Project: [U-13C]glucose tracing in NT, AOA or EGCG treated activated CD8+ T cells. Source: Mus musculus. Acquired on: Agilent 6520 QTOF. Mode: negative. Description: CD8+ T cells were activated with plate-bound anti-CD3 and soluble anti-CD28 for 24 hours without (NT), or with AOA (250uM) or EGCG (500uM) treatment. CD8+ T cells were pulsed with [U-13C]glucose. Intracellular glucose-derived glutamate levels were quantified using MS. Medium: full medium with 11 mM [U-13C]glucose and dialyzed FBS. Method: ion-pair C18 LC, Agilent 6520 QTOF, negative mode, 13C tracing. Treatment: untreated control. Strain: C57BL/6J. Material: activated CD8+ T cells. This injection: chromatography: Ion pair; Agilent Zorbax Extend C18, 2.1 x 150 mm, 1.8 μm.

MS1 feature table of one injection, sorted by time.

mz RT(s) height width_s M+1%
237.002 104 2.0e3 2 -
301.008 104 1.6e3 3 -
174.998 104 1.5e3 4 -
127.076 104 1.5e3 2 -
295.004 104 1.4e3 2 -
278.991 104 2.1e3 2 -
174.957 104 1.8e3 4 -
349.001 104 1.4e3 2 -
255.011 104 1.5e3 4 -
126.935 104 1.4e3 2 -
179.033 104 3.1e3 5 -
160.841 104 2.6e3 5 -
383.012 104 1.7e3 4 24
188.996 104 1.4e3 4 -
453.015 104 1.3e3 3 -
269.002 105 2.0e3 3 -
162.838 105 2.4e3 5 -
251.006 105 1.5e3 2 -
481.011 105 1.3e3 4 -
303.006 105 1.9e3 6 -
439.007 105 1.5e3 4 -
365.011 105 1.4e3 3 -
333.006 106 2.2e3 2 -
433.012 106 1.7e3 6 -
385.009 106 1.7e3 3 -
429.013 106 1.5e3 2 22
427.012 106 1.4e3 5 -
397.016 106 1.9e3 1 -
349.006 106 1.4e3 2 -
153.066 106 2.8e3 2 -
114.993 106 2.1e3 6 -
399.012 106 1.7e3 4 -
180.986 106 1.3e3 2 -
299.005 106 2.2e3 2 -
327.005 106 2.0e3 4 -
207.005 106 1.6e3 1 -
367.004 106 1.6e3 3 -
212.984 107 3.4e3 2 -
319.003 107 2.4e3 1 -
435.011 107 1.7e3 4 -
459.014 107 1.4e3 6 -
159.008 107 1.9e3 3 -
317.010 107 1.8e3 6 -
133.003 107 1.6e3 3 -
267.003 107 1.5e3 3 -
580.980 107 1.4e3 2 -
305.008 107 2.1e3 2 -
280.992 107 2.0e3 3 -
186.002 107 2.0e3 1 -
395.004 107 1.8e3 6 -
145.085 107 4.1e3 1 -
355.008 107 2.7e3 1 -
92.995 107 2.0e3 2 -
121.029 108 2.1e3 1 -
234.994 108 1.8e3 5 -
151.000 108 2.5e3 4 -
244.998 108 2.2e3 4 -
260.992 108 2.1e3 1 -
326.029 108 2.0e3 5 -
132.922 108 1.7e3 7 -
363.004 108 2.2e3 3 -
106.004 108 2.0e3 2 -
194.046 108 4.5e3 1 -
218.991 108 3.7e3 4 -
315.008 108 3.3e3 3 -
274.997 109 3.2e3 2 -
96.961 109 1.8e3 1 -
351.004 109 4.5e3 4 -
359.000 109 4.5e3 4 -
401.001 109 4.4e3 1 -
270.996 109 4.3e3 1 -
379.004 109 4.2e3 2 -
355.000 109 4.0e3 1 -
294.998 109 3.9e3 3 -
323.000 109 3.9e3 1 -
409.004 109 3.9e3 2 -
383.005 109 3.8e3 2 -
433.007 109 3.7e3 2 -
257.002 109 3.7e3 3 -
551.011 109 3.7e3 2 -
345.003 109 3.5e3 1 -
301.002 109 3.5e3 6 -
469.009 109 3.5e3 2 -
405.006 109 3.5e3 3 -
329.001 109 3.5e3 2 -
509.020 109 3.5e3 2 -
391.006 109 3.4e3 2 -
411.005 109 3.4e3 3 -
403.006 109 3.2e3 3 -
389.004 109 3.2e3 4 -
242.994 109 3.1e3 2 -
439.006 109 3.0e3 3 -
453.005 109 3.0e3 2 -
374.999 109 2.9e3 2 -
343.001 109 2.9e3 6 -
250.999 109 2.8e3 3 -
609.020 109 4.5e3 2 -
477.017 109 4.5e3 2 -
511.010 109 4.4e3 2 -
258.999 109 4.4e3 3 -
527.020 109 4.4e3 2 -
461.009 109 4.3e3 2 -
641.025 109 4.3e3 2 -
541.019 109 4.2e3 2 -
479.009 109 4.2e3 2 -
559.020 109 4.2e3 2 -
423.005 109 4.2e3 4 -
326.999 109 4.2e3 3 -
677.022 109 4.2e3 1 -
631.009 109 4.2e3 1 -
331.009 109 4.2e3 2 -
419.005 109 4.1e3 2 -
304.995 109 4.0e3 1 -
555.017 109 4.0e3 1 -
493.011 109 4.0e3 2 -
384.999 109 3.9e3 2 -
176.039 109 3.9e3 1 -
443.009 109 3.9e3 2 -
587.021 109 3.9e3 1 -
663.017 109 3.9e3 2 -
557.013 109 3.9e3 1 -
597.011 109 3.9e3 1 -
543.011 109 3.9e3 2 -
483.009 109 3.9e3 2 -
605.019 109 3.9e3 1 -
387.004 109 3.9e3 2 -
625.015 109 3.9e3 1 -
313.001 109 3.9e3 2 -
451.007 109 3.9e3 2 -
525.013 109 3.8e3 2 -
575.014 109 3.8e3 2 -
579.013 109 3.8e3 2 -
435.001 109 3.8e3 2 -
465.009 109 3.8e3 2 -
507.013 109 3.8e3 1 -
441.008 109 3.8e3 2 -
505.013 109 3.8e3 2 -
337.002 109 3.7e3 2 -
643.019 109 3.7e3 1 -
294.993 109 3.7e3 2 -
589.019 109 3.7e3 2 -
501.012 109 3.7e3 2 -
523.018 109 3.6e3 2 -
655.022 109 3.6e3 1 -
519.013 109 3.6e3 2 -
659.023 109 3.6e3 1 -
539.012 109 3.6e3 2 -
673.021 109 3.6e3 1 -
651.016 109 3.6e3 2 -
561.011 109 3.6e3 1 -
585.015 109 3.5e3 2 -
475.012 109 3.5e3 2 -
429.007 109 3.5e3 2 -
497.010 109 3.5e3 2 -
703.022 109 3.5e3 1 -
437.006 109 3.5e3 3 -
567.011 109 3.5e3 2 -
611.014 109 3.5e3 2 -
455.008 109 3.5e3 2 -
515.008 109 3.4e3 2 -
427.014 109 3.4e3 3 -
529.011 109 3.4e3 2 -
649.018 109 3.4e3 1 -
473.015 109 3.4e3 1 -
619.019 109 3.4e3 1 -
639.018 109 3.4e3 2 -
569.018 109 3.4e3 2 -
617.017 109 3.4e3 2 -
621.020 109 3.3e3 2 -
489.012 109 3.3e3 2 -
457.009 109 3.3e3 2 -
503.010 109 3.3e3 2 -
653.019 109 3.3e3 2 -
535.009 109 3.3e3 2 -
521.013 109 3.3e3 2 -
363.010 109 3.3e3 1 -
547.011 109 3.3e3 1 -
365.006 109 3.3e3 3 -
583.017 109 3.2e3 2 -
471.011 109 3.2e3 2 -
705.022 109 3.2e3 2 -
139.001 109 3.2e3 1 -
407.002 109 3.2e3 4 -
565.015 109 3.2e3 2 -
657.015 109 3.2e3 2 -
320.998 109 3.2e3 1 -
537.016 109 3.2e3 2 -
397.004 109 3.2e3 2 -
647.017 109 3.1e3 1 -
661.018 109 3.1e3 2 -
425.007 109 3.1e3 1 -
395.010 109 3.1e3 2 -
603.019 109 3.1e3 1 -
675.016 109 3.1e3 1 -
707.019 109 3.1e3 1 -
214.996 109 3.1e3 1 -
235.004 109 3.1e3 2 -
553.015 109 3.1e3 2 -
699.022 109 3.1e3 1 -
551.014 109 3.0e3 2 -
